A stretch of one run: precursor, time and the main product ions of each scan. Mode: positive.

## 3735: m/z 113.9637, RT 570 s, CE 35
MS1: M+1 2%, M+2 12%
40.987:4  41.038:3  42.034:12  43.018:2  44.013:2  55.054:3  58.065:3  58.998:3  62.024:11  68.049:2  69.070:4  71.029:100  72.937:10  73.047:20  79.021:3  79.054:4  80.034:16  82.014:7  86.060:2  90.947:6  91.057:19  100.024:5

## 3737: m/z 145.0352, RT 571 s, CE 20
43.018:1  62.929:19  72.009:1  75.026:3  81.014:1  81.070:1  85.028:1  93.036:2  97.007:1  99.044:1  103.955:52  104.008:14  121.966:100  122.019:78  131.962:7

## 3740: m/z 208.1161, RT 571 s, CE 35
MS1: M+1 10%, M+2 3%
42.034:7  56.965:2  59.060:1  79.054:2  84.959:100  102.970:8  104.057:13  108.052:7  121.084:84  132.052:8  162.110:5  182.855:1

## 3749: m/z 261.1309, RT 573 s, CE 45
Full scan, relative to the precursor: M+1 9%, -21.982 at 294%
48.968:28  55.078:31  59.969:32  84.044:94  86.096:100  92.098:32  95.855:31  97.054:33  155.967:40  249.168:37  249.758:33  253.865:33

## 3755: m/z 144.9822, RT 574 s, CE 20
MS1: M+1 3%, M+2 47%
43.018:1  62.929:19  75.026:3  78.997:1  81.014:1  81.070:1  93.036:3  97.007:1  99.044:2  103.955:52  104.008:18  121.966:100  122.019:82  131.961:7  144.982:3

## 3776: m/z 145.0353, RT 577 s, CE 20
62.929:17  72.009:1  75.026:4  81.014:1  81.070:2  93.036:3  97.007:1  99.044:1  103.955:55  104.008:16  121.966:100  122.019:80  131.962:6

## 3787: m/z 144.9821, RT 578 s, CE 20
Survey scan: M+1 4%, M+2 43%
43.018:2  62.929:17  72.009:1  75.026:5  81.014:2  81.070:1  93.036:3  97.007:1  99.044:2  103.955:56  104.008:16  121.966:100  122.019:79  131.961:6  144.982:4

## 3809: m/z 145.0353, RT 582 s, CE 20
43.018:1  62.929:17  75.026:4  80.939:1  81.014:2  93.036:3  97.007:1  99.044:1  103.955:55  104.008:12  121.966:100  122.019:70  131.961:6

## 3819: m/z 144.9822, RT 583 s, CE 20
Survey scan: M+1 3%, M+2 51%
43.018:1  62.929:19  75.026:5  78.997:1  81.014:3  81.070:1  93.036:3  97.007:1  99.044:2  103.955:50  104.008:15  121.966:100  122.019:76  131.962:6  144.982:3

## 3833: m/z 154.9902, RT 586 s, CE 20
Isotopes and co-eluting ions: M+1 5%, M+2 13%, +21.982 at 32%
43.018:4  67.054:2  72.937:32  81.070:5  90.947:17  93.070:1  95.049:2  95.085:5  97.065:2  99.044:1  109.065:5  109.101:4  111.044:2  111.080:1  113.963:100  114.091:3  131.974:9  137.059:1  137.096:1

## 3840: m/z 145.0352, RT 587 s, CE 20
43.018:1  62.929:18  75.026:5  81.014:3  90.019:1  93.036:4  99.044:1  103.955:52  104.008:14  121.966:100  122.019:70  131.962:6

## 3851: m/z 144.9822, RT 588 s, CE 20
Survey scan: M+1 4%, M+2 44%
43.018:1  62.929:19  75.026:4  81.014:2  90.019:1  93.036:4  99.044:1  103.955:53  104.008:12  117.102:1  121.966:100  122.019:68  131.961:6  144.982:4

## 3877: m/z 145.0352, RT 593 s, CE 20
43.018:1  62.929:17  75.026:4  81.014:2  93.036:4  99.044:1  103.955:52  104.008:11  121.966:100  122.019:54  131.962:6

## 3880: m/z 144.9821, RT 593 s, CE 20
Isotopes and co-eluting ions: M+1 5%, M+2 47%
62.929:18  75.026:6  80.939:1  81.014:3  81.070:1  90.019:1  93.036:4  97.007:1  99.044:2  103.955:53  104.008:12  121.966:100  122.019:64  131.962:6  144.982:4

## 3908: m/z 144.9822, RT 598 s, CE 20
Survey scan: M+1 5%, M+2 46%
62.929:18  72.009:1  75.026:6  81.014:3  81.070:1  90.020:1  93.036:6  99.044:1  103.955:50  104.008:12  121.966:100  122.019:62  131.961:6  144.982:4

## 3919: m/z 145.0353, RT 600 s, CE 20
43.018:1  62.929:20  75.026:5  80.939:1  81.014:3  81.070:1  93.036:4  103.955:50  104.008:10  121.966:100  122.019:51  131.962:6

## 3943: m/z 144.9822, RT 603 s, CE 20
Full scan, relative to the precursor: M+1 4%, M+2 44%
43.018:1  62.929:19  72.009:1  75.026:6  80.939:1  81.014:3  81.070:1  93.036:6  103.955:52  104.008:9  121.966:100  122.019:46  131.962:7  144.982:4

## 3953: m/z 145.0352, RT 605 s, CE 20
43.018:1  62.929:19  75.026:7  80.939:1  81.014:2  81.070:2  93.036:5  103.955:55  104.008:9  121.966:100  122.019:49  131.961:7

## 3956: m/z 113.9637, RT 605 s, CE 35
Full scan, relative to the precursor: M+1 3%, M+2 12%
40.987:3  41.038:3  42.034:11  43.018:5  43.054:2  44.013:4  55.054:3  58.998:5  62.024:9  67.054:1  68.049:1  69.070:3  71.029:100  72.937:5  73.047:15  79.054:4  80.034:18  82.013:7  90.947:2  91.057:11  96.080:3  100.024:4

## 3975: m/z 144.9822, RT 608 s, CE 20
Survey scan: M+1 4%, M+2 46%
62.929:17  75.026:7  81.014:4  81.070:1  93.036:6  99.044:1  103.955:57  104.008:8  121.966:100  122.019:44  131.961:6  144.982:4

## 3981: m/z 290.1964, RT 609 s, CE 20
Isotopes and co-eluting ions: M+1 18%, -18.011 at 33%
104.923:65  167.107:54  169.086:100  224.920:54  234.845:63

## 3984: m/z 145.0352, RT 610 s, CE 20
62.929:18  72.009:2  75.026:6  81.014:3  93.036:6  103.955:54  104.008:8  121.966:100  122.019:43  131.962:6

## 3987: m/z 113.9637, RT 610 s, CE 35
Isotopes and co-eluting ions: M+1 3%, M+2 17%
40.987:3  41.038:3  42.034:10  43.018:1  44.013:4  55.054:3  58.065:3  58.998:4  61.010:1  62.024:10  62.990:1  69.070:4  71.029:100  72.937:4  73.047:11  79.054:3  80.034:19  82.014:8  90.947:2  91.057:12  96.081:2  100.024:5

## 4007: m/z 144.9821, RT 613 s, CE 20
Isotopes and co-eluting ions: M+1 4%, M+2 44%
62.929:19  75.026:7  80.939:1  81.014:3  93.036:7  103.955:57  104.008:8  121.966:100  122.019:42  131.961:7  144.982:5

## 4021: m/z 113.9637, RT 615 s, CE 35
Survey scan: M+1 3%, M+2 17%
40.987:4  41.038:2  42.034:10  43.018:3  44.013:3  55.054:2  58.065:2  58.998:5  61.010:2  62.024:11  69.070:3  71.029:100  72.937:4  73.047:13  77.008:2  79.021:2  79.054:4  80.034:16  82.014:8  91.057:12  96.080:2  100.024:4

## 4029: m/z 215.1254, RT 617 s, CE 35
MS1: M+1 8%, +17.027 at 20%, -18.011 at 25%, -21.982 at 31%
43.018:95  46.030:30  67.054:47  75.026:100  81.070:77  93.036:67  95.085:64  97.065:36  109.064:40  172.092:35  215.125:72

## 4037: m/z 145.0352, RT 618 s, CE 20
43.018:1  62.929:18  72.009:1  75.026:8  80.939:1  81.014:3  93.036:7  103.955:56  104.008:8  121.966:100  122.019:40  131.962:6

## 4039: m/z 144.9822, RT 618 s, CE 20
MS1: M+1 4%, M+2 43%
62.929:19  72.009:1  75.026:8  80.939:1  81.014:3  90.019:1  93.036:7  103.955:52  104.008:7  121.966:100  122.019:37  131.961:6  144.982:4

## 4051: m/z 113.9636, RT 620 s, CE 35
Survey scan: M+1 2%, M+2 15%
40.987:3  41.038:2  42.034:11  43.018:3  44.013:3  55.054:2  58.065:3  58.998:5  61.010:2  62.024:12  68.049:2  69.070:2  71.029:100  72.937:3  73.047:17  79.021:2  79.054:3  80.034:19  82.014:7  90.947:2  91.057:16  100.024:4

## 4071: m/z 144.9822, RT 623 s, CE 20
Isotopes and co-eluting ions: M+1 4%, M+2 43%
43.018:1  62.929:19  72.009:2  75.026:10  80.939:1  81.014:3  90.019:1  93.036:9  103.955:54  104.008:8  121.966:100  122.019:40  131.961:7  144.982:4

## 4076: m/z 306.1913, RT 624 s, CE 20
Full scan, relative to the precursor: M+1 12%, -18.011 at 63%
49.071:75  94.079:79  97.065:89  138.100:100  167.908:94  172.865:85  219.906:83

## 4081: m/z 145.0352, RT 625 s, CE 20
62.929:18  72.009:1  75.026:8  81.014:3  93.036:7  103.955:53  104.008:7  121.966:100  122.019:34  131.962:6

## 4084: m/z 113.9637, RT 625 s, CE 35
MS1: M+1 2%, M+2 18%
40.987:3  41.038:2  42.034:10  43.018:2  44.013:3  55.054:3  58.998:5  61.010:2  62.024:10  62.989:1  68.049:2  69.070:4  71.029:100  72.937:3  73.047:14  77.008:1  79.054:2  80.034:17  82.014:8  90.948:1  91.057:11  100.024:4

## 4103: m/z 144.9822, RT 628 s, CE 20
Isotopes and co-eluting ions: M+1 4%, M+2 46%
62.929:18  72.009:1  75.026:8  80.939:1  81.014:3  93.036:7  103.955:51  104.008:7  121.966:100  122.019:35  131.962:6  144.982:4

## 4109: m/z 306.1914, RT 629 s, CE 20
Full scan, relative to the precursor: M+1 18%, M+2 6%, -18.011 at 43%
65.093:62  97.064:73  99.044:77  101.060:100  115.075:57  130.119:60  174.958:63  212.892:63

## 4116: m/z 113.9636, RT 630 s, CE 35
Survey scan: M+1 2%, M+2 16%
40.987:3  41.038:2  42.034:10  43.018:2  44.013:2  55.054:2  58.065:2  58.998:5  62.024:11  68.049:1  69.070:2  71.029:100  72.937:3  73.047:13  77.008:2  79.054:2  80.034:17  82.014:6  90.947:2  91.057:12  96.081:1  100.024:4

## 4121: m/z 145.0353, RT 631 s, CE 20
62.929:18  72.009:1  75.026:8  81.014:3  90.019:1  93.036:8  103.955:54  104.008:7  121.966:100  122.019:37  131.961:6

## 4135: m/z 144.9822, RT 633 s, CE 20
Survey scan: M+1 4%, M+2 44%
62.929:16  75.026:8  80.939:1  81.014:3  90.019:1  93.036:7  103.955:48  104.008:6  121.966:100  122.019:35  131.961:6  144.982:4

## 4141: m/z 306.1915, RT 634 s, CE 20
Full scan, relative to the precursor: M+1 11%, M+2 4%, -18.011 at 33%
61.886:47  97.065:67  101.060:100  169.086:43  265.103:47

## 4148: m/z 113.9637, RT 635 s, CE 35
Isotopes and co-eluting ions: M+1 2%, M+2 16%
40.987:3  41.038:2  42.034:9  43.018:2  44.013:2  55.054:2  58.065:2  58.998:3  61.010:1  62.024:9  62.989:1  69.070:1  71.029:100  72.937:3  73.047:13  79.021:1  79.054:2  80.034:15  82.013:6  86.060:1  91.057:12  100.024:4

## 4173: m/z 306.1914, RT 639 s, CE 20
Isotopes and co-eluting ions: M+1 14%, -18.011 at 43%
59.978:43  97.065:100  99.044:44  101.060:68  101.854:42  110.970:45  113.944:41  115.075:49  123.080:50  169.086:58  190.851:39  299.912:40

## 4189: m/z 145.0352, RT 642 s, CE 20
62.929:18  72.009:2  75.026:5  81.014:3  93.036:4  103.955:56  104.008:5  121.966:100  122.019:27  131.961:5

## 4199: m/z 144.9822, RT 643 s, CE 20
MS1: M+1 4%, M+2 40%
43.018:1  62.929:17  75.026:5  81.014:3  90.019:1  93.036:4  103.955:53  104.008:6  121.966:100  122.019:29  131.961:6  144.982:4

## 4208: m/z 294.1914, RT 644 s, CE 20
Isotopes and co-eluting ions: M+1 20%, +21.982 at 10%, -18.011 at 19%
74.107:33  75.933:28  101.060:41  123.080:100  137.853:31  169.086:33  283.923:27

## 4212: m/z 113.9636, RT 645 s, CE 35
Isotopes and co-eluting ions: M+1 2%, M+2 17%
40.987:3  41.038:2  42.034:12  43.018:3  44.013:2  55.054:2  58.998:5  61.010:2  62.024:7  62.990:1  68.049:2  69.070:3  71.029:100  72.937:3  73.047:16  79.054:2  80.034:24  82.014:7  90.947:1  91.057:15  96.081:2  100.024:5

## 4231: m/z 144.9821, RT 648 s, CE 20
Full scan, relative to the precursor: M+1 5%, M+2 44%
43.018:1  62.929:17  72.009:2  75.026:5  80.939:1  81.014:3  93.036:4  103.955:51  104.008:5  121.966:100  122.019:26  131.962:6  144.982:5

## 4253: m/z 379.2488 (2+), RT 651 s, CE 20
89.059:64  102.067:10  124.080:12  133.086:80  149.596:7  149.605:14  149.615:19  149.625:11  155.099:11  177.112:44  199.125:34  221.138:45  243.151:13  265.164:7  318.196:7  340.209:8  362.222:100  362.723:25  379.251:9  459.279:11  503.305:17  547.331:10

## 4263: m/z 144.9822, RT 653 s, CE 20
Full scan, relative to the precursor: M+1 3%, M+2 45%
62.929:19  72.009:2  75.026:3  81.014:3  90.019:1  93.036:3  103.955:54  104.008:6  121.966:100  122.019:31  131.962:6  144.982:5

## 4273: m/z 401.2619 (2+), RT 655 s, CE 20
89.059:59  124.080:6  133.086:71  149.598:6  149.607:12  149.618:11  149.627:7  155.099:10  177.112:45  199.125:41  221.138:47  243.151:19  265.164:7  362.222:14  384.235:100  384.737:25  392.749:13  393.249:6  459.279:7  503.306:12  547.331:14  591.357:10

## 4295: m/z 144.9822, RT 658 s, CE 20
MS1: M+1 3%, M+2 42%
62.929:19  72.009:2  75.026:2  80.939:1  81.014:3  90.019:1  93.036:2  103.955:52  104.008:4  121.966:100  122.019:25  131.961:7  144.982:5

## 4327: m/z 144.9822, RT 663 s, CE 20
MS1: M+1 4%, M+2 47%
57.070:2  62.929:17  67.054:3  69.070:3  72.009:2  75.026:2  81.014:3  81.070:1  90.019:1  93.036:2  103.955:53  104.008:4  109.101:17  121.966:100  122.019:22  131.961:6  144.982:5

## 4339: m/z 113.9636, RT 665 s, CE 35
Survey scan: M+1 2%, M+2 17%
40.987:4  41.038:2  42.034:10  43.018:3  44.013:2  55.054:2  58.065:2  58.998:4  61.010:1  62.024:10  62.990:1  69.070:2  71.029:100  72.937:2  73.047:11  79.021:1  79.054:2  80.034:18  82.014:5  91.057:11  96.081:1  100.024:4

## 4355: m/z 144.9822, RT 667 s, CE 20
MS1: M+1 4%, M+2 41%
57.070:2  62.929:19  69.070:1  72.009:2  75.026:2  81.014:3  93.036:2  103.955:54  104.008:3  109.101:6  121.966:100  122.019:21  131.962:7  144.982:6

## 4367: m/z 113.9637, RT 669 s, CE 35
40.987:3  41.038:2  42.034:10  43.018:3  43.054:1  44.013:2  55.054:1  58.065:2  58.998:4  61.010:1  62.024:8  69.070:2  71.029:100  72.937:1  73.047:9  77.008:2  79.054:2  80.034:16  82.014:6  91.057:8  100.024:4

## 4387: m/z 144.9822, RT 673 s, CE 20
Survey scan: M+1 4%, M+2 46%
43.018:1  62.929:19  72.009:2  75.026:2  81.014:3  90.019:2  93.036:1  103.955:56  104.008:4  109.101:2  121.966:100  122.019:21  131.962:6  144.982:5

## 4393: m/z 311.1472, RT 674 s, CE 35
54.914:34  57.070:34  92.076:32  95.049:56  95.085:42  97.064:50  101.010:26  109.065:41  109.101:31  111.044:42  117.927:29  123.041:95  123.080:100  149.095:30  149.828:36  179.068:61  203.924:28  237.110:45  253.140:79  296.845:31

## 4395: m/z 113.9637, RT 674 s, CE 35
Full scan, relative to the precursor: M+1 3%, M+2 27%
40.987:4  41.039:1  42.034:10  43.018:3  44.013:2  55.054:2  58.065:2  58.998:4  62.024:10  68.049:1  69.070:2  71.029:100  72.937:1  73.047:7  77.008:2  79.054:3  80.034:21  82.014:7  90.948:1  91.057:6  100.024:5

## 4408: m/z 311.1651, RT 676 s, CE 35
67.986:35  69.070:50  81.070:39  86.008:36  95.085:56  97.065:60  109.065:51  109.101:65  111.044:56  113.059:44  121.063:37  123.041:94  123.080:100  145.101:34  149.060:34  149.096:42  191.069:54  195.100:37  253.141:73  311.164:66

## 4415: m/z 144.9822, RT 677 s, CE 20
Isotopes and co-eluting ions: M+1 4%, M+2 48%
62.929:18  72.009:2  75.026:2  80.939:1  81.014:3  93.036:2  103.955:54  104.008:3  121.966:100  122.019:15  131.962:7  144.982:5

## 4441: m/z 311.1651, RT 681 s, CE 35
61.911:31  63.047:31  81.070:41  83.085:36  95.085:47  97.064:95  99.044:44  101.060:32  104.929:33  109.065:50  109.101:60  123.041:70  123.080:100  136.017:34  137.096:39  155.085:31  173.096:34  179.068:55  222.280:34  237.110:51  253.141:85  283.745:36

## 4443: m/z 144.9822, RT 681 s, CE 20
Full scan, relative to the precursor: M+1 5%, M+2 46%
62.929:19  72.009:2  75.026:2  81.014:3  90.019:1  93.036:2  103.955:55  104.008:3  121.966:100  122.019:18  131.961:7  144.982:6

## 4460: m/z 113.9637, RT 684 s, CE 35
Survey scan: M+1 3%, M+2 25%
40.987:3  41.038:2  42.034:11  43.018:2  44.013:2  44.049:1  55.054:2  58.065:2  58.998:4  62.024:9  69.070:2  71.029:100  72.937:1  73.047:7  79.054:1  80.034:18  82.014:7  91.057:5  100.024:5

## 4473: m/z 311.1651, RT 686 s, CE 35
49.940:29  59.049:30  95.085:56  96.974:32  97.065:72  109.064:50  109.101:47  111.080:61  121.101:52  123.041:100  123.080:56  139.074:29  192.803:28  237.109:32  253.141:60  280.163:31  311.165:78

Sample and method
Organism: Homo sapiens
MS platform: Thermo Orbitrap Fusion Lumos Tribrid
Sample: method: reversed-phase positive mode; material: CAR-T cells; health: leukemia, short-term responder to CD19 CAR T therapy; treatment: rapamycin (mTOR inhibitor); outcome: Short term responders
Study: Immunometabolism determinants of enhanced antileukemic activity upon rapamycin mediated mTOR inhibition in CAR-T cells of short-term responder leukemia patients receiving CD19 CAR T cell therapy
